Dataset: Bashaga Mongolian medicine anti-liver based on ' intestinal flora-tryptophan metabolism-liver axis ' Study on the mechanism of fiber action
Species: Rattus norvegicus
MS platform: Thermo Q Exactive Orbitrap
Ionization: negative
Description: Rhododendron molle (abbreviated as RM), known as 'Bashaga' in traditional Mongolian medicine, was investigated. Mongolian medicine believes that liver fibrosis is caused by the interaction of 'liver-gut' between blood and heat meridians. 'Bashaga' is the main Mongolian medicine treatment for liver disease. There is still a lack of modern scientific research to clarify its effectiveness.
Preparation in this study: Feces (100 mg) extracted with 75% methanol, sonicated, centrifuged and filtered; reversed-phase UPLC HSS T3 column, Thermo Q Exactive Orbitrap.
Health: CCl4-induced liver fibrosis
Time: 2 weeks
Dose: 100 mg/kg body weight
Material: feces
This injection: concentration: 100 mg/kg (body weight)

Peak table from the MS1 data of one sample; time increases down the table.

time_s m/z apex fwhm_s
297 415.2334 1.0e5 7
297 815.5656 9.8e4 9
297 569.2775 6.9e4 28
297 529.3200 5.8e4 26
297 349.1680 5.7e4 15
297 427.1769 5.7e4 13
297 316.7387 5.4e4 17
299 391.2488 3.5e5 11
299 253.1441 3.2e5 37
299 222.8292 2.6e5 61
299 369.1374 2.0e5 13
299 188.8937 2.0e5 50
299 401.1999 1.5e5 13
299 397.1681 1.5e5 44
299 226.8006 1.3e5 65
299 255.8218 1.3e5 44
299 171.0189 1.1e5 93
299 363.2538 1.1e5 15
299 497.2212 9.6e4 17
299 449.1998 9.0e4 11
299 178.8330 8.5e4 65
299 507.2043 6.0e4 9
299 431.2799 6.0e4 37
299 441.2854 5.0e4 46
301 337.2019 2.1e5 11
301 293.1393 2.0e5 11
301 349.2380 1.6e5 9
301 439.2517 1.5e5 15
301 188.1105 1.4e5 13
301 413.1998 1.3e5 9
301 120.8975 1.2e5 39
301 470.2750 1.1e5 9
301 443.2566 1.1e5 9
301 236.0778 8.9e4 11
301 492.2580 8.9e4 11
301 207.9304 7.4e4 72
301 385.1682 6.9e4 26
301 252.7774 4.9e4 17
301 585.2345 4.8e4 17
301 215.1646 4.6e4 41
301 507.2411 4.3e4 17
301 274.0879 3.9e4 13
303 429.2640 2.3e5 7
303 566.3327 2.3e5 13
303 478.3255 1.5e5 41
303 228.1600 1.3e5 9
303 381.2643 6.4e4 24
303 335.1863 5.9e4 22
303 221.8417 5.4e4 26
303 326.2050 4.2e4 26
306 245.8943 4.1e5 41
306 323.1532 2.8e5 13
306 224.8263 2.1e5 74
306 611.3443 1.9e5 26
306 285.2069 1.9e5 9
306 209.9483 1.6e5 39
306 240.9015 1.4e5 44
306 523.2730 1.3e5 13
306 401.2329 1.3e5 13
306 331.1552 1.3e5 7
306 433.2953 1.3e5 17
306 361.2382 1.2e5 9
306 540.3056 9.0e4 26
306 176.8359 8.5e4 31
306 219.8448 7.6e4 26
306 527.3578 5.3e4 22
306 447.2384 4.6e4 26
306 517.2802 3.5e4 15
308 124.8899 4.9e5 57
308 420.2289 3.5e5 9
308 213.9159 3.3e5 33
308 471.2753 2.7e5 11
308 149.9119 2.3e5 28
308 239.9031 1.8e5 39
308 223.1697 1.2e5 9
308 498.2494 1.1e5 13
308 466.2331 1.1e5 9
308 306.8154 9.9e4 33
308 181.1588 8.2e4 9
308 247.8919 7.2e4 17
308 661.4885 5.2e4 22
308 554.3777 4.7e4 20
310 569.3131 3.2e5 39
310 431.2432 2.2e5 11
310 396.2152 2.1e5 9
310 225.0551 2.0e5 11
310 103.9188 1.8e5 39
310 307.1184 1.2e5 15
310 193.9098 9.0e4 50
310 480.3410 6.5e4 39
310 146.9222 5.9e4 17
310 633.2931 5.7e4 20
310 514.3391 5.2e4 17
310 489.2475 5.1e4 9
310 495.2777 5.1e4 24
312 449.1847 3.2e5 9
312 471.2417 2.9e5 13
312 327.1810 2.5e5 15
312 313.2382 2.5e5 17
312 385.2051 1.6e5 13
312 498.3515 1.3e5 22
312 537.3795 1.3e5 9
312 235.9256 1.1e5 87
312 511.2364 1.0e5 11
312 656.2288 9.7e4 11
312 303.1087 7.9e4 35
312 188.8605 6.8e4 35
314 170.8831 4.8e5 50
314 201.8012 2.0e5 83
314 335.2226 1.9e5 15
314 431.1839 1.8e5 9
314 225.9259 1.7e5 50
314 588.3145 1.3e5 13
314 524.3049 1.3e5 9
314 683.2476 1.3e5 13
314 443.2413 1.3e5 9
314 241.1441 1.1e5 26
314 619.2559 1.1e5 13
314 209.0847 9.5e4 9
314 484.2555 9.3e4 9
314 227.1284 8.8e4 13
314 215.8798 8.5e4 28
314 455.2411 7.9e4 9
314 664.2404 7.5e4 11
314 226.8234 7.4e4 52
314 636.2463 5.8e4 11
314 545.3135 5.8e4 31
314 357.2644 5.6e4 28
314 541.3371 4.8e4 22
317 457.2826 2.8e5 9
317 541.3151 2.3e5 15
317 554.3216 1.3e5 11
317 257.8188 1.1e5 61
317 256.0797 7.3e4 11
319 435.2751 4.4e5 13
319 591.3179 3.6e5 9
319 212.8839 1.9e5 50
319 483.2055 1.1e5 6
319 321.2068 1.0e5 9
319 647.2511 7.7e4 22
319 469.2605 6.2e4 24
321 357.1738 3.8e5 11
321 390.2729 2.9e5 13
321 583.2897 2.1e5 13
321 656.3291 1.8e5 7
321 501.2853 1.8e5 19
321 600.2780 1.5e5 9
321 651.4103 1.2e5 9
321 166.8906 1.1e5 50
321 648.1839 1.1e5 9
321 563.2675 8.2e4 17
321 349.2383 7.5e4 7
321 177.0910 7.4e4 20
321 314.2417 6.8e4 11
321 612.3149 6.5e4 11
321 111.0185 6.1e4 33
321 328.0518 5.5e4 22
321 216.8842 3.0e4 17
323 572.3200 4.7e5 15
323 667.2527 4.6e5 11
323 640.2337 3.5e5 11
323 535.2368 2.9e5 11
323 251.0921 2.9e5 9
323 359.2436 2.8e5 9
323 243.1598 2.8e5 9
323 586.2992 2.1e5 17
323 521.2581 1.9e5 11
323 179.1068 1.8e5 9
323 633.2721 1.5e5 11
323 285.1259 1.5e5 11
323 613.2134 1.4e5 11
323 439.2518 1.3e5 9
323 681.2317 1.2e5 15
323 617.2996 1.1e5 15
323 650.2615 1.1e5 13
323 315.1268 7.7e4 39
323 405.2287 2.7e4 20
325 498.2894 2.9e5 9
325 464.3093 1.8e5 26
325 317.0663 1.6e5 11
325 229.1804 6.1e4 20
325 158.9774 5.6e4 39
327 457.2959 3.5e5 13
327 373.1687 1.4e5 15
327 375.2538 8.1e4 11
327 158.8456 6.7e4 15
327 142.8673 5.8e4 41
327 586.3213 5.5e4 17
327 112.9978 5.5e4 30
330 349.2017 3.1e5 11
330 191.9453 2.0e5 65
330 255.1598 1.8e5 20
330 153.8988 1.6e5 13
330 553.2453 1.1e5 9
330 526.3023 8.0e4 17
330 582.2124 7.1e4 11
330 356.0467 7.0e4 20
330 393.2645 6.1e4 17
330 180.8987 6.0e4 11
330 178.9149 4.4e4 15
332 485.2904 4.5e5 19
332 503.2318 4.1e5 9
332 445.2954 3.8e5 22
332 544.1765 3.3e5 9
332 224.9082 2.9e5 26
332 571.1954 2.2e5 9
332 554.1232 2.0e5 32
332 401.2000 1.9e5 19
332 207.9178 1.8e5 30
332 438.2394 1.6e5 11
332 433.2955 1.6e5 9
332 259.1911 1.4e5 9
332 126.8796 1.2e5 19
332 581.2004 1.1e5 30
332 383.2074 1.0e5 9
332 546.1735 1.0e5 9
332 351.1842 1.0e5 9
332 433.2231 1.0e5 11
332 556.2066 1.0e5 26
332 208.9357 9.4e4 72
332 547.2732 9.4e4 11
332 405.1948 8.5e4 19
332 570.3644 7.9e4 22
332 528.3176 7.7e4 11
332 492.2579 7.0e4 20
332 123.9007 6.6e4 28
332 549.2518 6.6e4 13
332 199.8860 6.1e4 9
332 573.3452 5.9e4 19
332 541.3740 5.7e4 11
332 525.3790 5.5e4 15
334 174.9550 4.5e5 197
334 659.3175 3.0e5 9
334 552.1264 2.1e5 17
334 533.3480 1.7e5 19
334 499.2869 1.7e5 17
334 129.9744 1.1e5 24
334 573.1959 9.1e4 13
334 469.2955 9.1e4 9
334 622.1917 9.0e4 19
334 453.2320 8.8e4 9
334 317.1426 8.3e4 9
334 507.3684 7.7e4 15
334 587.3027 7.2e4 9
336 311.1860 1.4e5 13
336 526.3204 1.1e5 9
338 491.3380 3.8e5 39
338 488.3098 3.5e5 9
338 423.2055 3.1e5 17
338 879.6329 2.4e5 9
338 245.0425 2.4e5 9
338 162.0185 2.1e5 93
338 571.3299 1.8e5 17
338 419.2433 1.8e5 17
338 535.3637 1.8e5 15
338 529.1837 1.3e5 13
338 511.3627 6.7e4 21
338 653.4250 6.5e4 21
338 902.4947 5.3e4 21
340 521.2417 4.7e5 11
340 493.3531 4.6e5 11
340 475.2470 4.5e5 9
340 135.9697 4.3e5 28
340 545.2783 4.3e5 11
340 160.0239 4.2e5 9
340 553.2841 4.1e5 11
340 580.1971 3.8e5 24
340 867.5303 3.8e5 9
340 594.3070 3.8e5 11
340 498.3180 3.7e5 9
340 554.3222 3.7e5 6
340 873.5453 3.6e5 11
340 487.2366 3.5e5 6
340 427.2607 3.4e5 9
340 527.2598 3.4e5 11
340 555.2983 3.3e5 9
340 578.2179 3.2e5 11
340 479.3375 3.1e5 19
340 865.6165 3.1e5 11
340 523.2725 3.1e5 11
340 951.4866 3.1e5 11
340 483.2729 2.9e5 11
340 517.3164 2.9e5 19
340 535.2197 2.9e5 13
340 525.2881 2.8e5 9
340 513.2880 2.8e5 9
340 511.3272 2.8e5 13
340 521.3113 2.8e5 9
340 645.3245 2.7e5 9
340 719.4118 2.6e5 13
340 478.2923 2.4e5 9
340 841.6174 2.4e5 9
340 863.6015 2.3e5 11
340 490.3256 2.3e5 15
340 325.2015 2.2e5 17
340 585.3089 2.2e5 11
340 465.2618 2.2e5 6
340 555.3531 2.2e5 24
340 655.4418 2.1e5 21
340 523.3640 2.0e5 21
340 231.9309 2.0e5 15
340 409.1716 2.0e5 9
340 495.3693 2.0e5 11
340 507.2734 1.9e5 15
340 557.3683 1.9e5 11
340 446.2993 1.8e5 19
340 483.3322 1.8e5 30
340 900.4915 1.7e5 13
340 505.2646 1.7e5 13
340 460.3140 1.6e5 9
340 339.1994 1.6e5 11
340 617.2978 9.3e4 13
340 397.2592 9.2e4 37
340 455.2799 8.9e4 24
340 506.3192 8.5e4 13
340 543.2975 7.7e4 26
340 467.3010 7.7e4 24
340 583.2164 5.5e4 22
342 519.3322 4.7e5 19
342 799.5711 4.5e5 9
342 549.1030 3.2e5 8
342 112.9842 2.8e5 34
342 605.2028 2.1e5 24
342 924.5009 2.1e5 6
342 531.2963 1.9e5 15
342 103.3319 1.7e5 9
342 587.3255 1.5e5 13
342 433.2591 1.5e5 15
342 541.2820 1.4e5 13
342 417.1951 1.2e5 11
342 949.4698 1.1e5 9
342 541.2110 8.3e4 19
342 513.3423 8.2e4 15
342 601.3048 7.2e4 19
342 447.2752 6.2e4 17
345 491.3013 3.8e5 13
345 449.2913 3.7e5 13
345 527.1865 3.5e5 15
345 544.2497 1.6e5 11
345 470.2758 1.3e5 11
345 383.2425 1.0e5 17
347 393.1948 4.2e5 17
347 164.8350 3.7e5 19
347 505.3534 3.2e5 13
347 571.1954 1.8e5 9
347 159.8775 1.5e5 74
347 443.2797 1.4e5 54
347 572.3428 1.4e5 26
347 556.3493 1.2e5 24
347 656.3289 1.1e5 9
347 657.4572 1.0e5 28
347 573.1960 7.3e4 11
347 285.2069 7.1e4 21
349 712.2640 3.3e5 9
349 185.8647 2.0e5 26
349 535.2729 1.9e5 19
349 534.3072 1.7e5 9
349 139.8715 1.6e5 47
349 451.3062 1.4e5 21
349 355.2486 1.1e5 11
349 435.2500 1.1e5 15
349 660.3211 1.1e5 9
349 409.2590 8.7e4 15
349 158.8455 7.0e4 11
351 504.3692 4.4e5 11
351 622.2657 3.6e5 9
351 649.2692 3.4e5 9
351 695.2739 3.3e5 9
351 145.8610 2.8e5 50
351 702.3082 2.4e5 9
351 731.4947 2.1e5 9
351 459.1790 1.7e5 9
351 738.2549 1.2e5 9
351 585.4003 1.2e5 28
351 259.1810 1.2e5 13
351 494.3198 1.1e5 15
351 161.8745 9.9e4 15
351 469.2620 7.9e4 9
351 176.0342 7.1e4 30
351 555.3890 4.1e4 30
353 491.2098 4.5e5 9
353 497.2940 4.4e5 28
353 403.2486 3.6e5 11
353 549.2522 3.3e5 11
353 558.3640 1.4e5 17
353 605.2756 9.6e4 9
353 349.2379 9.1e4 9
353 357.2283 3.4e4 11
353 229.1804 3.3e4 24
355 287.2225 4.0e5 11
355 349.2147 3.7e5 9
355 407.2106 2.9e5 15
355 523.3094 1.9e5 11
355 538.3532 1.9e5 9
355 494.3961 1.3e5 9
355 459.1144 1.2e5 15
355 262.8580 4.8e4 24
357 510.3257 2.8e5 6
357 679.2161 2.6e5 9
357 307.1911 2.3e5 11
